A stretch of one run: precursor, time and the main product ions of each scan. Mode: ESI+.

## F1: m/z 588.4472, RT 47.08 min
m/z (Th),INTENSITY
570.3050,28
560.9030,36
553.6040,24
551.6760,23
535.7440,21
527.2391,100
476.4821,67
456.1220,43
445.9310,33
441.0200,38
427.3011,41
425.1040,20
415.2450,26
382.1340,19
372.3481,39
360.9420,28
351.0130,25
350.0570,36
342.8850,19
328.0680,19
314.8690,33
313.2820,19
303.2310,28
299.3730,43
283.1521,28
270.1360,28
259.9930,29
255.2120,23
252.2110,36
238.1920,43
213.1581,33
179.0650,28
129.8810,40
111.0540,35
88.9850,40
71.0610,57

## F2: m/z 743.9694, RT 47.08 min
m/z (Th),INTENSITY
703.9170,13
623.0910,62
622.6931,47
621.8791,18
570.9540,6
541.4641,10
540.9050,100
540.1691,8
538.8580,14
527.9460,16
527.5440,11
513.8050,92
512.8460,10
511.8910,11
511.5640,7
499.2591,10
498.8500,42
498.5100,14
497.9660,7
485.7770,20
472.1100,8
471.7690,17
471.0170,21
457.1990,10
456.6950,29
443.7451,21
430.0510,8
428.8340,12
415.3340,8
401.6720,23
400.7040,8
386.7080,8
359.0181,6
286.2070,34
183.9980,23
88.0591,13

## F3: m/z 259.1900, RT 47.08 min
m/z (Th),INTENSITY
241.1980,27
231.1060,13
220.8500,16
217.1441,63
213.0541,37
199.0530,23
189.1211,28
184.9881,20
177.0731,25
175.0390,57
160.9191,25
158.9020,16
157.1491,49
153.1621,14
151.1190,15
148.8830,20
147.0571,92
135.0470,32
133.1760,35
129.1240,60
123.0870,59
121.0161,16
118.9811,25
117.0310,14
114.9920,12
113.9971,15
110.9940,100
109.1460,18
105.0581,42
101.0560,62
99.0360,60
97.0680,37
87.9620,12
71.0260,12
69.0280,24
56.9390,55

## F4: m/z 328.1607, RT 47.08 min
m/z (Th),INTENSITY
313.2391,2
310.1490,4
309.7550,1
292.7790,1
252.1760,3
251.1161,4
245.1581,2
243.9111,4
238.9940,100
234.2511,5
233.8540,9
232.8811,3
230.0950,3
229.2341,3
227.2060,3
226.8520,3
224.9730,39
221.1201,73
216.0970,4
154.0260,3
152.9810,2
152.1441,2
149.0620,2
133.0331,3
127.0900,3
99.0260,17
97.1200,3
94.9930,3
91.0491,8
89.9460,3
88.1050,2
85.0501,3
72.9710,9
70.9720,2
68.9880,2
56.9450,4

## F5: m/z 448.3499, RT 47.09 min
m/z (Th),INTENSITY
430.3540,6
413.1270,4
389.1561,4
362.0880,20
361.7040,9
361.1861,22
360.6680,6
360.2550,6
359.9280,6
358.9261,3
345.7510,3
343.7641,4
331.9500,4
328.1111,6
326.8390,6
283.1980,3
227.9921,3
225.0260,5
223.9980,12
222.9250,5
168.9660,5
166.9440,16
150.8060,7
150.0031,57
148.9630,100
141.8970,5
98.9050,6
96.9700,3
91.0671,9
88.0510,7
86.1001,6
85.0680,31
73.9830,9
72.9720,19
70.9540,26
56.9280,26

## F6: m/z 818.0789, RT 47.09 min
m/z (Th),INTENSITY
758.0331,29
727.2550,10
690.0320,11
584.9010,29
584.5690,14
579.7610,13
553.6200,13
553.0430,100
537.6031,34
527.0590,35
526.6700,21
526.2410,25
525.9230,10
525.3951,15
510.9200,25
484.7600,18
484.1110,23
483.7141,16
468.9290,33
458.0280,15
443.0510,21
429.6500,15
426.7090,27
425.8410,11
425.3820,20
424.6880,10
399.8180,13
399.4050,16
396.8090,11
385.0791,24
356.8390,29
354.9061,16
298.8740,9
183.9170,15
115.1430,10
104.0350,10

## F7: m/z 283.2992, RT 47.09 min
m/z (Th),INTENSITY
142.0791,100
88.0711,42
54.9191,12

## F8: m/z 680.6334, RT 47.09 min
m/z (Th),INTENSITY
680.6350,100
663.5050,25
662.4600,21
607.8450,6
607.4470,28
607.1461,5
557.1920,8
556.8151,5
551.4210,39
535.4250,2
530.8420,5
530.2250,3
529.8110,7
518.5070,2
515.7250,2
514.8410,8
514.1240,3
512.3170,7
495.7930,4
495.3440,26
472.8451,10
451.2560,3
445.3970,2
436.1440,3
430.9560,4
388.7840,3
381.3430,5
369.2070,3
359.9420,2
337.3711,7
312.3210,25
257.2690,3
254.9770,3
240.0380,2
167.2070,5
98.1260,2

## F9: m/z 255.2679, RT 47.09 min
m/z (Th),INTENSITY
237.0630,18
230.9550,11
226.9971,17
212.9280,18
211.0650,13
199.1831,45
195.2271,30
182.9520,14
181.0441,12
173.0540,18
171.1790,21
162.9990,9
161.0240,11
149.1330,15
141.8860,31
135.1810,16
127.0830,12
125.1250,22
122.9611,17
114.0370,39
111.0290,20
109.1230,16
107.0711,11
98.9530,34
97.1081,45
94.9990,31
87.9970,9
84.9900,13
83.0770,43
81.0370,19
79.0690,9
71.0400,37
68.9520,66
66.9081,16
57.0610,100
55.0030,55

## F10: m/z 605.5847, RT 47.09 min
m/z (Th),INTENSITY
588.8680,6
571.2080,8
570.5840,59
563.8000,15
521.9091,19
514.9620,8
488.1220,8
486.3750,6
479.9211,10
473.0020,10
471.9350,8
457.7570,8
442.2590,7
415.9020,19
346.3840,100
323.3531,6
299.2870,80
272.2570,11
266.0500,23
265.2230,18
264.0290,9
249.1910,6
177.0371,7
148.9341,16
137.1340,7
135.0230,19
125.1500,10
122.9950,12
110.1470,6
109.0710,48
95.0420,53
85.1011,17
83.0760,27
81.0340,33
71.0670,20
67.0050,17

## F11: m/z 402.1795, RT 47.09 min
m/z (Th),INTENSITY
363.4440,12
363.0230,67
345.1121,14
317.9200,17
316.3120,11
305.2590,12
302.0201,41
301.0380,18
299.9830,14
298.1580,100
296.8451,20
296.1640,50
284.8791,20
246.9951,11
242.1250,25
241.2390,14
240.8060,30
239.9691,37
239.2170,25
238.8840,21
228.0311,64
227.0500,78
226.1770,36
225.8700,28
225.1550,50
224.0040,36
223.2291,34
222.0381,27
221.2031,20
168.1100,12
166.9950,16
149.9741,20
148.9741,98
98.9421,23
88.0141,17
72.8940,16

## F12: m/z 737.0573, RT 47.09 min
m/z (Th),INTENSITY
709.3000,8
664.2950,7
658.7761,24
622.3310,10
619.5180,9
616.7150,8
607.0180,13
606.1140,8
586.7950,8
585.0810,8
557.8240,14
552.8721,37
525.9750,14
525.6360,11
511.4000,8
510.9160,31
485.3810,10
483.9210,13
470.7110,9
468.8641,28
451.6560,8
441.7110,7
441.2770,7
438.8310,9
427.7440,7
426.8021,24
425.8290,13
399.8641,8
395.1810,8
386.9790,8
385.0681,15
384.7451,28
103.0731,21
102.0740,100
88.0280,14
74.0850,14

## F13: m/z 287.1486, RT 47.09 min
m/z (Th),INTENSITY
269.0930,6
245.0110,7
229.0881,6
227.2811,6
226.9490,15
217.1741,8
214.9831,7
213.1650,15
191.0360,13
175.1420,8
171.0561,6
163.0260,9
160.9280,15
149.1131,13
143.0900,8
135.1381,11
133.0340,14
125.0290,17
123.1600,13
121.0601,11
117.1330,17
111.1230,28
109.0820,13
107.1320,11
105.1001,8
98.9790,100
97.0141,10
95.0771,16
83.0460,11
81.0200,19
72.9770,17
69.0640,31
64.9140,8
62.9660,11
56.9680,10
54.9640,15

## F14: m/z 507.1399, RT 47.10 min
m/z (Th),INTENSITY
496.6530,6
491.6821,7
491.1970,5
489.9800,9
481.7220,6
479.8891,6
472.3440,8
468.4221,10
465.7570,21
463.2650,10
448.4310,6
439.7560,5
427.4181,6
424.1100,10
423.7921,41
413.9000,5
412.2650,9
411.8420,19
395.9510,15
381.9340,81
370.7650,5
367.9280,17
367.0460,7
354.0950,27
292.0680,11
242.9510,5
235.2000,6
225.9090,5
224.8650,8
149.0030,5
126.1670,5
124.0180,25
123.0210,100
90.1220,7
89.0110,12
88.0861,17

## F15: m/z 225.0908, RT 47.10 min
m/z (Th),INTENSITY
208.9680,3
171.0040,1
167.0090,1
159.1930,1
149.1110,1
123.1190,1
121.1060,2
120.0271,1
109.0911,2
108.1010,2
107.0520,2
100.0980,5
97.0481,2
95.0330,2
91.0891,2
83.0581,45
81.0500,2
72.9331,19
69.0340,3
66.9790,2
56.9130,3
54.9740,100

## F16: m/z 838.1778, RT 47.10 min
m/z (Th),INTENSITY
820.2430,17
811.5360,16
792.4050,12
778.8010,13
774.1340,19
748.7460,16
747.8060,16
722.1080,19
672.1230,18
633.3121,24
608.9790,16
603.1130,21
590.6730,17
584.9930,56
578.7850,16
566.5810,39
557.9670,32
557.4640,13
554.8630,13
552.9340,16
549.2860,16
525.6450,32
511.2740,24
499.3880,12
469.7850,20
468.9240,26
466.2310,14
428.6951,19
425.7230,18
411.8710,19
386.9051,18
355.1771,32
245.1100,13
184.1711,100
183.8430,23
102.0450,86

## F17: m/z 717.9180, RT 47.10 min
m/z (Th),INTENSITY
658.0320,25
607.9890,70
594.1110,30
580.8550,100
566.8740,40
565.9600,53
565.6290,33
553.0420,35
544.8460,34
539.1041,30
537.8650,25
526.0300,25
523.7861,76
516.8591,20
513.1880,43
512.8080,79
511.8240,22
509.7820,25
498.8481,26
495.7290,51
486.1070,24
485.7710,42
470.7430,82
470.0481,29
443.7100,42
429.0701,42
428.6680,94
427.7620,35
426.8121,20
425.9081,22
401.7470,33
399.7841,21
386.7200,66
384.7610,37
356.8311,24
184.1061,24

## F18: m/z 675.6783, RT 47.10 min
m/z (Th),INTENSITY
583.8970,7
552.0300,82
524.9580,27
509.9261,47
482.8800,21
481.7081,6
468.4371,5
467.7970,53
466.8360,5
440.8280,13
439.7891,6
425.7730,49
424.7701,5
399.7761,12
399.0060,13
398.6560,12
397.9370,8
384.6640,6
383.8070,55
382.9850,6
370.8110,8
369.8330,6
369.3231,100
356.2630,5
355.7180,18
354.7510,5
287.3260,6
243.1510,5
203.1671,5
184.0390,20
179.1971,5
161.1850,9
147.0860,12
135.0291,6
133.0621,5
108.9990,6

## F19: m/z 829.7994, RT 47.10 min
m/z (Th),INTENSITY
770.7401,3
681.4360,1
646.3121,4
645.6140,1
624.3850,1
623.5151,1
613.1210,1
575.1740,2
571.3940,1
570.6120,100
569.4341,4
523.8151,6
523.4460,28
517.5610,2
378.4550,1
340.9640,1
340.0861,2
284.7270,2
272.2460,1
260.8380,1
254.0670,1
245.1630,1
225.1900,6
184.0680,10
137.1200,2
125.0690,2
121.1330,1
115.0351,1
113.0831,2
111.1440,1
99.0110,2
97.0341,1
95.1010,3
86.1051,2
83.0770,3
81.0210,3

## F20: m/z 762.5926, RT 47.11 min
m/z (Th),INTENSITY
762.5891,10
745.5211,1
638.6900,1
578.5880,1
498.7421,1
186.0800,12
185.1080,22
184.0760,100
124.9530,2
102.0441,1
87.0030,2
86.0180,4

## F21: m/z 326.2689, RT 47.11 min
m/z (Th),INTENSITY
326.2700,86
298.1910,4
290.9930,2
284.0060,13
253.1781,3
241.9990,100
227.2530,3
224.1290,5
208.0390,2
198.9350,4
195.2201,3
185.2170,3
183.1490,22
178.9631,4
174.9790,9
165.0260,5
164.1031,3
147.0641,3
119.1350,3
117.1371,8
102.0320,3
100.0510,2
99.0750,3
94.9911,6
88.9611,8
88.0730,27
85.0371,6
84.0141,3
82.9421,6
73.0690,4
71.0571,13
69.0740,7
61.9780,5
58.9131,69
56.9690,24
54.9201,2

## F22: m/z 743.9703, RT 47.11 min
m/z (Th),INTENSITY
729.9960,6
729.3420,6
728.7671,10
685.4000,7
624.0031,25
623.1050,10
606.1620,8
580.9850,6
552.8760,7
546.3580,6
541.8690,25
540.8980,7
539.5230,6
528.9821,14
522.5760,6
518.5890,12
514.8890,28
513.6870,11
512.5560,7
499.8581,18
486.5240,9
478.7930,7
457.7880,9
454.8241,6
430.1670,6
425.3090,7
385.2350,8
357.9260,6
287.0620,8
286.3540,15
241.9070,7
184.0081,100
102.0931,9
88.0881,59
86.0581,17
83.0891,17

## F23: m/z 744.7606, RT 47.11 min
m/z (Th),INTENSITY
726.8410,3
709.3960,2
685.1310,3
621.8770,20
620.8141,4
603.7830,4
603.4550,3
594.7340,3
540.0101,11
517.5520,3
512.7830,12
511.6770,4
497.8990,8
497.1790,6
471.7630,3
471.2700,2
470.9370,5
469.7740,6
464.7050,2
455.7760,9
429.0080,3
413.7961,12
412.9731,4
400.6520,3
184.0591,100
179.2101,2
150.9110,2
136.9961,3
125.0540,4
94.9190,4
86.0311,6
85.0861,6
83.0750,6
81.0540,4
71.0890,6
68.9811,7

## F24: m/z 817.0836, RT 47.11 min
m/z (Th),INTENSITY
799.1241,9
722.1510,7
718.6990,6
703.2261,7
669.1520,6
634.1400,6
627.0610,9
609.6871,8
596.7410,7
556.6680,6
552.6400,7
551.8380,18
530.7650,10
525.7290,16
524.9951,14
522.8950,7
521.5320,7
490.9320,6
467.9100,8
452.0911,9
441.6840,7
440.4110,10
438.7300,9
425.4970,9
424.3631,8
412.7940,7
399.4730,7
384.6660,6
360.7891,14
356.0630,15
355.0230,11
299.2660,8
185.1200,14
184.0060,100
111.0331,12
86.0250,11

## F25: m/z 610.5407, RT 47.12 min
m/z (Th),INTENSITY
576.8540,5
575.7130,7
575.3740,10
572.5220,4
524.1680,5
510.8850,5
510.0640,4
426.8350,4
415.2761,8
384.6610,3
373.2340,5
371.2410,4
355.6911,4
355.0320,100
353.8751,6
344.9611,3
339.2780,13
313.2471,13
311.7701,6
300.2650,6
299.0240,17
285.0110,41
281.0270,6
268.9740,5
258.2310,6
239.2990,6
238.9680,9
228.1100,4
225.2111,8
221.0761,18
166.9470,5
148.8840,6
102.0551,12
91.0580,5
88.0631,3
72.9961,15

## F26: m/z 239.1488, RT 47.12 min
m/z (Th),INTENSITY
223.1110,71
213.1361,26
199.0011,18
185.1301,19
181.1030,11
172.9010,12
170.9450,11
167.1080,21
165.1720,21
158.9391,15
157.0700,12
149.0840,15
145.0500,16
139.1501,15
135.0700,14
133.0930,12
125.0511,25
121.0371,38
113.9840,24
113.0541,14
110.9630,41
108.9910,23
107.0821,25
105.0790,49
102.0640,43
99.0520,11
97.0821,60
94.9240,27
93.0170,16
91.0241,29
85.0510,24
81.0860,21
70.9870,18
68.9760,71
57.0760,100
42.9160,22

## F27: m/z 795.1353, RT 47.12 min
m/z (Th),INTENSITY
795.1240,15
735.2191,14
731.0991,10
663.3890,12
651.6410,10
634.5420,9
597.5430,9
593.6820,6
591.1180,8
587.8530,19
584.0850,25
583.6611,12
577.8350,7
562.9910,7
557.5521,15
556.9020,18
553.2680,8
552.7960,12
551.9891,100
550.7491,16
529.2620,6
524.9430,20
521.3190,7
509.9420,15
496.8941,12
492.9771,8
468.2891,15
467.7960,7
467.2461,24
439.5330,7
428.6780,15
428.1251,21
357.9320,17
184.1021,38
179.1740,6
101.9120,10

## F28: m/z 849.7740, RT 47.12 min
m/z (Th),INTENSITY
849.7681,22
759.1561,3
742.6900,12
666.6300,13
645.7420,4
619.3041,6
612.4820,4
604.7051,6
603.5301,5
578.5080,48
577.8041,4
576.5430,100
575.4850,37
552.8650,5
552.4880,28
551.4530,20
550.9800,4
550.5660,62
549.4971,38
526.7500,4
348.6861,4
314.3130,5
239.2311,5
238.2090,6
237.2931,4
202.0971,4
183.9330,4
163.9190,4
163.0041,8
136.9390,8
125.0311,4
121.0610,6
97.0000,7
95.0941,16
85.0700,4
80.9760,11

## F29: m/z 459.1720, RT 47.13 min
m/z (Th),INTENSITY
442.3480,6
431.8700,6
383.2230,9
370.0370,14
368.2981,5
356.1110,7
300.0710,49
299.3030,32
298.9430,17
295.9991,12
295.2250,10
286.0771,6
284.8600,11
282.0021,8
281.1860,17
240.1231,52
239.1050,68
227.9740,14
227.1030,15
226.0410,49
225.0400,100
221.9970,27
221.0440,31
168.0110,26
167.0700,43
159.1560,18
150.1080,23
149.8070,5
148.8781,50
133.0671,7
119.0801,13
109.0751,6
102.0750,8
92.0060,5
91.0400,11
72.9850,16

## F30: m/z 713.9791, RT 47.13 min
m/z (Th),INTENSITY
713.9740,15
603.9691,35
589.9180,18
576.9700,48
562.9380,21
561.7841,8
547.8880,7
540.8950,41
535.7810,15
534.7810,12
524.6770,8
520.8470,5
519.9730,5
513.9960,7
512.8010,51
510.1060,5
509.0310,100
493.9460,6
492.8900,6
483.0980,5
481.8980,33
470.7850,6
466.9390,67
465.7301,8
439.7191,36
439.0620,6
424.7940,67
423.8541,6
422.7670,8
398.7180,13
397.8161,26
397.2410,7
396.8560,5
382.7931,76
369.8030,6
354.9010,34

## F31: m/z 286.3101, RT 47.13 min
m/z (Th),INTENSITY
272.1310,18
270.8081,18
270.0451,48
263.2301,16
258.0510,17
251.1170,20
244.1180,42
241.1350,20
233.1800,23
225.7680,12
205.2021,31
200.9901,14
188.9990,16
186.0330,15
183.8730,12
183.1800,12
178.1601,13
157.0811,13
144.9540,52
144.1040,45
142.9760,20
141.9750,31
125.0720,15
102.0981,36
101.0170,13
100.1180,40
99.0110,62
98.0780,16
97.0310,29
95.1220,17
84.9940,40
83.0180,31
71.0990,79
68.9970,17
56.9910,100
54.9491,52

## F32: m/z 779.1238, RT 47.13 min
m/z (Th),INTENSITY
719.2620,24
718.9111,50
609.0220,54
595.1580,17
581.9371,100
568.0580,18
567.5311,22
566.9431,30
555.9200,35
549.9720,29
546.1450,17
545.7390,30
545.0350,15
540.7580,25
539.7790,15
538.7900,13
529.7960,16
517.8781,31
516.8701,24
513.9310,75
512.8490,35
508.0790,20
486.9100,27
485.8050,20
471.8360,54
470.9911,15
445.0130,14
444.6561,23
440.8931,12
429.7360,37
428.7960,37
402.6801,26
401.7230,15
388.0511,34
102.1400,38
88.1120,43

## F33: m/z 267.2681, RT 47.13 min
m/z (Th),INTENSITY
249.1560,21
231.0670,12
225.1090,6
221.1030,9
207.2000,18
203.0980,8
192.8841,7
175.1490,10
165.1620,11
164.8450,5
154.9191,6
152.9790,10
150.9960,11
149.0460,20
136.9971,12
135.0330,7
132.9871,11
123.1550,29
121.0390,17
113.0511,10
111.1141,15
109.1030,22
107.1010,8
104.9970,10
102.0371,11
100.9760,8
98.9970,21
95.1170,20
89.0720,9
85.0500,11
83.0770,6
81.0120,14
71.0891,16
67.0231,7
57.0500,100
55.0261,17

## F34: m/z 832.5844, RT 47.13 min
m/z (Th),INTENSITY
814.4891,8
794.7100,5
774.0901,10
773.5810,53
649.9570,7
649.5341,100
649.2200,5
627.4490,7
604.1461,6
598.5530,7
573.6670,7
572.6541,6
561.7210,7
503.0951,5
415.2160,6
414.8281,9
382.6690,5
359.0500,7
355.0581,43
345.0251,8
341.2301,6
313.1570,5
299.2190,14
298.8151,9
239.0201,11
221.1641,5
184.9611,5
184.0341,88
166.9660,9
146.9290,27
135.1580,7
91.0870,5
88.0381,5
86.0300,26
73.0380,5
72.0870,5

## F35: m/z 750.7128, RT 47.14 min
m/z (Th),INTENSITY
707.3640,18
626.4720,100
620.9010,17
607.4800,10
606.6160,13
604.6091,10
579.7590,12
576.8070,11
553.9691,12
551.0970,20
539.9360,13
539.0440,13
496.6000,13
475.5310,12
427.7630,24
426.9590,13
425.0790,13
413.7970,10
390.3820,13
387.2670,37
371.2470,10
361.1870,20
269.0290,15
266.0040,16
184.1980,14
175.9521,13
175.2170,11
171.0751,11
163.0760,14
156.9820,17
146.9711,18
133.0361,12
124.9430,10
100.1270,14
89.0740,12
85.0771,22

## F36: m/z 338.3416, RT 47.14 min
m/z (Th),INTENSITY
323.1790,31
284.3040,20
280.0481,19
276.9880,24
267.0390,19
249.0680,45
227.0250,53
221.0860,27
219.2320,18
213.1360,40
210.0351,73
209.0891,28
203.1360,19
193.0620,46
181.2101,29
179.0520,39
165.0420,43
149.1280,37
146.9560,22
140.9010,22
123.0311,41
113.0570,25
112.1430,21
110.9421,23
109.9790,21
102.1390,50
100.0210,67
95.0110,25
88.0100,21
84.0820,21
83.0510,50
70.9771,31
69.0550,46
58.9110,39
57.9840,21
57.0091,100

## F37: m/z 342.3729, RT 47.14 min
m/z (Th),INTENSITY
325.8400,25
324.2541,14
306.3670,8
282.2081,13
281.1020,5
264.0570,6
254.2710,8
246.1870,10
244.1040,8
239.7830,6
223.1270,12
214.1530,9
199.1480,6
179.7890,6
177.0660,8
172.0060,5
154.1071,6
139.1710,8
133.0680,9
132.0780,9
125.1230,7
103.1380,11
102.0830,16
100.0330,53
99.0301,100
96.9951,25
96.1161,11
93.9520,8
90.9631,29
85.1050,27
83.0480,17
73.9521,7
72.9791,21
71.0041,56
68.9791,26
56.9450,63

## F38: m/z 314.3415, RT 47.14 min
m/z (Th),INTENSITY
241.9650,1
241.2240,2
228.0410,3
226.1050,6
225.1100,95
224.1131,3
152.9370,7
150.0260,32
148.9330,45
137.1590,1
125.1080,2
111.0421,3
107.0231,2
100.0040,1
98.9790,14
97.0500,3
95.0250,1
92.0411,62
91.0301,100
88.0680,4
83.0210,2
81.0350,45
79.0151,4
74.0480,2
73.0491,2
71.0290,4
56.9610,9
54.9230,77

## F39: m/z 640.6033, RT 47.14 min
m/z (Th),INTENSITY
606.9610,11
605.6900,54
577.5220,14
566.3290,10
557.6800,10
551.3011,17
533.7900,36
514.1140,13
508.2411,10
501.0581,16
488.4710,10
484.9770,10
484.2510,17
476.6690,14
475.2890,12
473.8730,15
467.1390,10
432.8720,10
416.9210,14
404.7211,28
402.7320,15
369.2030,100
368.7240,10
361.7820,16
349.1070,14
311.2760,19
284.1450,12
283.3130,14
259.0251,23
257.0630,10
223.1380,23
142.9270,10
131.1460,11
94.9681,18
82.9891,12
71.0440,21

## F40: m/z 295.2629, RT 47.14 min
m/z (Th),INTENSITY
277.2440,2
249.1580,2
228.9201,2
227.0150,18
225.0150,100
221.1191,2
209.0020,1
203.0251,1
165.1401,1
123.1320,1
109.0741,1
97.0700,1
95.0960,1
90.9810,22
75.0530,2
73.0110,18
56.9760,7

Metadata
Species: Homo sapiens
Acquired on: Orbitrap Eclipse
Sample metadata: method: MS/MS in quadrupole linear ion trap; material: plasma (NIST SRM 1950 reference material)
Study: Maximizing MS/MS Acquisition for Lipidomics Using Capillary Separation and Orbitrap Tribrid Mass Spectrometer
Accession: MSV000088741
